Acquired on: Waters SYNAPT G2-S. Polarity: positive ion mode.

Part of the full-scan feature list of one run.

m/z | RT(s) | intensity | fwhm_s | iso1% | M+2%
412.5568 | 280 | 3.0e3 | 30 | - | -
271.1150 | 280 | 2.9e3 | 17 | - | -
626.3380 | 280 | 2.8e3 | 33 | - | -
455.1225 | 280 | 1.6e3 | 22 | - | -
315.1073 | 280 | 1.3e3 | 35 | - | -
517.2595 | 280 | 1.2e3 | 89 | - | -
529.2589 | 280 | 1.0e3 | 37 | - | -
566.1924 | 285 | 8.7e3 | 25 | 29 | -
410.5667 | 285 | 7.6e3 | 22 | 77 | -
346.8794 | 285 | 4.7e3 | 25 | - | -
524.0705 | 285 | 3.7e3 | 17 | - | -
619.1033 | 285 | 3.6e3 | 21 | - | -
379.2488 | 285 | 3.1e3 | 33 | - | -
846.0912 | 285 | 2.9e3 | 47 | 37 | -
668.1422 | 285 | 2.1e3 | 26 | - | -
534.5585 | 285 | 2.1e3 | 21 | - | -
530.0848 | 285 | 2.1e3 | 21 | - | -
545.5492 | 285 | 1.8e3 | 17 | - | -
605.2915 | 285 | 1.3e3 | 30 | - | -
471.2481 | 285 | 9.3e2 | 35 | - | -
487.2659 | 285 | 8.6e2 | 33 | - | -
516.0867 | 289 | 8.1e3 | 17 | 51 | -
468.2441 | 289 | 7.5e3 | 26 | - | -
457.1102 | 289 | 4.5e3 | 42 | - | -
646.7583 | 289 | 4.0e3 | 21 | - | -
523.5695 | 289 | 3.3e3 | 21 | - | -
479.0918 | 289 | 2.7e3 | 30 | - | -
610.2657 | 289 | 2.6e3 | 12 | - | -
632.8075 | 289 | 2.6e3 | 25 | 99 | -
519.5965 | 289 | 2.5e3 | 17 | - | -
666.2834 | 289 | 2.2e3 | 25 | - | -
659.3208 | 289 | 1.7e3 | 47 | - | -
359.1310 | 289 | 1.4e3 | 42 | - | -
114.0918 | 289 | 1.3e3 | 21 | - | -
496.2550 | 289 | 1.2e3 | 30 | - | -
187.1081 | 289 | 1.0e3 | 93 | - | -
510.6074 | 294 | 6.0e3 | 21 | - | -
567.3075 | 294 | 4.8e3 | 12 | - | -
557.2509 | 294 | 4.7e3 | 25 | - | -
683.7605 | 294 | 2.6e3 | 33 | 100 | -
